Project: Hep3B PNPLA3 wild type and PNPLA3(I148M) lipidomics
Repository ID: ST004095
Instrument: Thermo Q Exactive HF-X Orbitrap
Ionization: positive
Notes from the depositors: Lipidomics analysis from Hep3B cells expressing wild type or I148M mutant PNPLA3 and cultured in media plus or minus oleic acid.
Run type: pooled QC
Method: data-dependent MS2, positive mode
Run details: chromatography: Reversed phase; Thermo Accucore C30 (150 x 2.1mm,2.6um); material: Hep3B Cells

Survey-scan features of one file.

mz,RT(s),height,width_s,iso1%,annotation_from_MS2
980.8628,1254,1.8e8,4,70,TG 60:6; C63H110O6 [M+NH4]+
928.8313,1254,1.3e8,11,67,TG 56:4; C59H106O6 [M+NH4]+
963.8355,1254,4.5e6,4,73,
655.5652,1254,4.2e6,8,47,
954.8470,1255,1.2e8,7,70,TG 58:5; C61H108O6 [M+NH4]+
838.7845,1255,3.4e7,4,62,TG 49:0; C52H100O6 [M+NH4]+
862.7836,1255,3.0e6,5,57,TG 51:2; C54H100O6 [M+NH4]+
916.8315,1256,2.2e8,5,65,TG 55:3; C58H106O6 [M+NH4]+
944.8612,1256,8.7e6,6,65,
690.6175,1256,8.3e6,5,51,CE 20:4; C47H76O2 [M+NH4]+
937.8207,1256,3.0e6,6,65,
617.5493,1256,2.2e7,5,44,
369.3509,1256,1.2e7,6,29,
1004.8627,1256,8.9e6,6,70,C65H114NO6+
941.8348,1256,6.3e6,7,-,
631.5648,1256,3.6e6,8,-,
1790.6165,1256,3.1e6,4,65,
890.8159,1257,4.9e8,5,62,
895.7721,1257,4.2e6,4,67,
946.8806,1257,3.8e6,7,57,
942.8462,1258,1.1e7,11,67,TG 57:4; C60H108O6 [M+NH4]+
1763.5988,1258,4.9e6,4,120,
914.8162,1258,4.5e6,4,80,
898.6297,1258,4.0e6,5,-,
883.1046,1258,4.0e6,5,-,
591.5337,1259,5.2e7,5,44,
978.8466,1259,7.1e6,6,70,C63H112NO6+
589.5181,1259,4.1e6,7,34,C38H69O4+
1737.5838,1259,5.3e6,4,125,
864.8002,1260,3.6e8,5,61,TG 51:1; C54H102O6 [M+NH4]+
1711.5672,1260,3.7e6,4,127,
869.7561,1260,3.2e6,5,61,C54H102NaO6+
857.4229,1260,3.0e6,5,-,
716.6326,1260,8.6e6,5,51,CE 22:5; C49H78O2 [M+NH4]+
563.5023,1260,5.0e6,8,38,C36H68O5 [M+H-H2O]+
872.2723,1260,3.1e6,5,-,
565.5180,1261,2.1e7,5,40,
1006.8778,1262,7.6e7,5,69,TG 62:7; C65H112O6 [M+NH4]+
838.7844,1262,1.2e8,4,56,TG 49:0; C52H100O6 [M+NH4]+
952.8313,1263,6.9e6,4,66,
968.8623,1263,7.1e6,6,69,C62H114NO6+
1032.8930,1263,5.4e6,5,75,
981.8656,1264,6.1e7,6,39,
742.6481,1265,7.0e6,3,62,
935.8023,1267,5.5e6,6,69,
913.8178,1267,3.8e6,5,-,
972.8945,1267,4.0e6,5,74,
945.8656,1267,3.2e6,7,-,
986.9151,1268,6.9e6,5,69,
930.8469,1268,1.2e9,5,65,
631.5647,1268,1.2e8,5,47,
603.5335,1268,5.8e7,7,42,C39H72O5 [M+H-H2O]+
958.8772,1268,3.8e7,5,65,
1843.6610,1268,2.8e7,4,133,
939.1926,1268,1.2e7,5,-,
922.6113,1268,1.1e7,5,-,
940.2100,1268,7.6e6,5,-,
923.6012,1268,7.6e6,5,-,
914.8254,1268,2.9e6,5,39,
1817.6454,1270,2.5e7,4,130,
961.8969,1270,4.0e6,7,37,
887.8051,1270,3.1e6,6,58,
904.8313,1271,1.0e9,5,63,TG 54:2; C57H106O6 [M+NH4]+
1791.6296,1271,2.4e7,4,136,
956.8623,1271,2.2e7,17,69,TG 58:4; C61H110O6 [M+NH4]+
912.8300,1271,1.0e7,5,-,
896.9371,1271,9.7e6,5,-,
897.9276,1271,6.3e6,5,-,
913.8493,1271,5.5e6,5,-,
928.8306,1271,7.8e6,4,63,
909.7883,1271,3.7e6,6,75,
605.5491,1272,1.1e8,6,43,
1765.6140,1272,2.0e7,4,120,
878.8158,1274,8.5e8,5,62,TG 52:1; C55H104O6 [M+NH4]+
577.5179,1274,5.4e7,7,42,
1739.5980,1274,1.9e7,3,126,
1501.3822,1274,4.3e6,6,105,
886.4704,1274,8.2e6,5,-,
871.2592,1274,8.0e6,5,-,
887.4884,1274,5.1e6,5,-,
872.2500,1274,4.8e6,5,-,
883.7707,1274,4.7e6,5,62,
1713.5827,1276,1.3e7,3,124,
852.8002,1276,5.4e8,4,59,
579.5336,1276,1.0e8,6,42,
551.5024,1276,4.3e7,4,41,
1687.5664,1276,8.6e6,3,113,
845.5760,1276,4.2e6,4,-,
1475.3668,1276,3.2e6,4,102,
860.1174,1277,4.2e6,4,58,
857.7555,1277,3.8e6,5,65,
666.6180,1278,9.2e6,5,53,CE 18:2; C45H76O2 [M+NH4]+
1008.8936,1278,2.2e7,4,74,
1263.1696,1279,6.4e6,4,94,
369.3509,1279,5.4e7,6,30,
1211.1386,1280,9.1e6,3,90,
1289.1865,1280,3.0e6,7,93,
692.6329,1281,7.1e6,5,60,CE 20:3; C47H78O2 [M+NH4]+
944.8626,1281,4.5e7,4,65,TG 57:3; C60H110O6 [M+NH4]+
982.8780,1281,2.5e7,7,75,TG 60:5; C63H112O6 [M+NH4]+
866.8158,1282,1.8e7,4,64,
1032.8935,1282,5.4e6,4,74,
645.5805,1282,3.5e6,4,47,
918.8473,1283,1.0e8,5,66,TG 55:2; C58H108O6 [M+NH4]+
947.8783,1283,4.7e6,7,-,
1006.8782,1284,4.0e6,4,64,
718.6485,1284,8.2e6,4,55,
619.5651,1285,6.9e6,6,43,
921.8610,1285,6.8e6,7,30,
591.5338,1286,3.5e6,7,42,C38H72O5 [M+H-H2O]+
892.8319,1286,9.0e7,5,63,TG 53:1; C56H106O6 [M+NH4]+
1034.9089,1286,6.4e6,10,73,
593.5496,1289,3.7e6,6,45,
866.8164,1289,3.9e7,4,62,
1381.2487,1291,3.2e6,3,111,
744.6644,1292,6.8e7,5,57,
369.3511,1292,4.7e7,6,32,C27H45+
984.8935,1292,2.4e7,11,73,TG 60:4; C63H114O6 [M+NH4]+
631.5651,1292,1.1e7,7,47,C41H75O4+
982.8783,1292,1.0e7,6,-,C63H116NO6+
1471.2953,1293,7.5e6,4,120,
967.6057,1293,4.0e6,5,-,
950.2691,1293,4.0e6,5,-,
958.8787,1293,4.4e8,5,68,
659.5963,1293,3.7e7,5,49,
986.9064,1293,2.0e7,6,65,
603.5338,1293,1.3e7,5,42,
1685.5095,1293,4.7e6,4,113,
1899.7254,1293,3.5e6,3,122,
1014.9473,1293,3.2e6,4,81,
1873.7080,1294,4.0e6,4,137,
1659.4937,1295,3.6e6,3,116,
577.5182,1295,9.2e6,9,-,C37H69O4+
962.9002,1295,7.1e6,9,-,
932.8630,1295,4.9e8,5,65,TG 56:2; C59H110O6 [M+NH4]+
1847.6924,1295,5.0e6,4,142,
937.8183,1295,3.8e6,6,62,C59H110NaO6+
687.6281,1295,3.0e6,6,54,
941.2356,1296,4.5e6,5,-,
924.6008,1296,4.3e6,5,-,
942.2536,1296,3.0e6,5,-,
770.6800,1296,6.2e6,4,59,
633.5806,1297,3.1e7,6,52,
1821.6769,1298,4.6e6,4,129,
956.8630,1298,3.9e6,4,74,C61H114NO6+
605.5494,1298,2.3e7,7,43,C39H74O5 [M+H-H2O]+
906.8475,1299,3.9e8,5,64,TG 54:1; C57H108O6 [M+NH4]+
1795.6607,1299,4.8e6,4,120,
911.8025,1299,4.1e6,5,58,
578.5214,1300,3.5e6,9,-,
910.8619,1300,3.8e6,7,19,
579.5339,1301,2.5e7,4,41,
607.5651,1301,2.4e7,5,46,
880.8318,1302,2.3e8,4,61,
1010.9096,1302,6.2e6,4,67,
551.5026,1302,3.9e6,4,44,
920.8621,1303,3.5e6,7,65,C58H114NO6+
1333.3205,1304,2.3e7,3,94,
675.6769,1304,1.1e7,4,52,
972.8940,1304,6.4e6,5,72,
1326.2768,1305,2.7e7,5,98,
1976.8787,1306,4.0e6,4,140,
369.3510,1307,9.7e7,10,30,
668.6334,1307,1.6e7,6,53,CE 18:1; C45H78O2 [M+NH4]+
1969.8335,1307,5.6e6,5,143,
1319.2335,1308,4.3e7,6,100,
946.8785,1310,8.0e6,7,66,C60H112O6 [M+NH4]+
920.8630,1310,1.0e7,4,66,TG 55:1; C58H110O6 [M+NH4]+
1293.2177,1311,1.0e7,2,99,
1891.7866,1313,3.6e6,5,142,
1267.2018,1314,1.7e7,5,96,
894.8473,1315,3.8e6,5,62,
642.6177,1315,3.2e6,7,49,
1371.2645,1315,3.3e6,3,99,
746.6798,1316,1.6e7,4,58,CE 24:4; C51H84O2 [M+NH4]+
986.9097,1317,2.5e8,4,69,TG 60:3; C63H116O6 [M+NH4]+
603.5336,1317,8.0e6,4,42,
1010.9091,1317,3.9e6,9,76,C65H120NO6+
687.6274,1317,2.4e7,4,50,
1014.9384,1317,1.0e7,5,67,
383.3665,1318,3.9e6,9,34,
960.8942,1318,2.6e8,5,69,TG 58:2; C61H114O6 [M+NH4]+
577.5179,1318,7.6e6,4,41,
661.6117,1320,1.5e7,6,49,
934.8785,1321,8.8e7,7,67,
1012.9240,1321,1.0e7,7,69,TG 62:4; C65H118O6 [M+NH4]+
682.6503,1321,3.0e6,9,40,
772.6952,1323,1.3e7,4,62,
984.8900,1323,2.9e6,5,72,
798.7108,1324,4.9e6,4,64,
635.5964,1324,3.6e6,6,46,
908.8631,1326,3.3e7,5,65,
1000.9256,1328,1.1e7,4,71,
974.9104,1329,1.4e7,9,73,TG 59:2; C62H116O6 [M+NH4]+
369.3512,1336,4.1e7,5,30,
1375.2961,1336,2.1e7,4,103,
696.6647,1336,1.5e7,5,53,CE 20:1; C47H82O2 [M+NH4]+
948.8947,1336,8.7e6,9,65,TG 57:1; C60H114O6 [M+NH4]+
701.6183,1337,5.7e6,254,-,
1014.9414,1339,7.3e7,5,73,TG 62:3; C65H120O6 [M+NH4]+
715.6590,1339,5.9e6,5,50,
922.8782,1340,3.3e6,5,74,
1042.9714,1340,4.5e6,4,64,
988.9259,1340,8.5e7,10,72,TG 60:2; C63H118O6 [M+NH4]+
774.7109,1342,6.0e6,5,62,
369.3511,1345,3.5e7,5,28,
1323.2644,1345,1.6e7,4,100,
670.6489,1345,4.9e6,5,49,
689.6433,1346,7.1e6,8,48,
962.9103,1349,8.9e7,5,69,TG 58:1; C61H116O6 [M+NH4]+
991.9381,1349,6.5e6,12,35,
663.6278,1349,4.7e6,6,44,
577.5183,1349,3.9e6,4,39,
936.8948,1351,2.3e7,4,65,
1002.9422,1360,3.4e6,6,70,TG 61:2; C64H120O6 [M+NH4]+
976.9264,1361,5.2e6,5,71,TG 59:1; C62H118O6 [M+NH4]+
1042.9733,1361,3.6e6,6,-,C67H128NO6+
369.3513,1367,1.4e7,5,30,
724.6962,1367,6.8e6,4,53,
1431.3584,1367,4.9e6,4,112,
1016.9576,1373,1.2e7,7,75,TG 62:2; C65H122O6 [M+NH4]+
990.9421,1376,2.0e7,6,70,TG 60:1; C63H120O6 [M+NH4]+
964.9264,1380,1.0e7,5,69,TG 58:0; C61H118O6 [M+NH4]+
369.3511,1402,1.6e7,5,30,
1487.4205,1402,7.3e6,5,115,
752.7272,1403,9.0e6,5,59,
369.3512,1443,3.2e6,6,30,
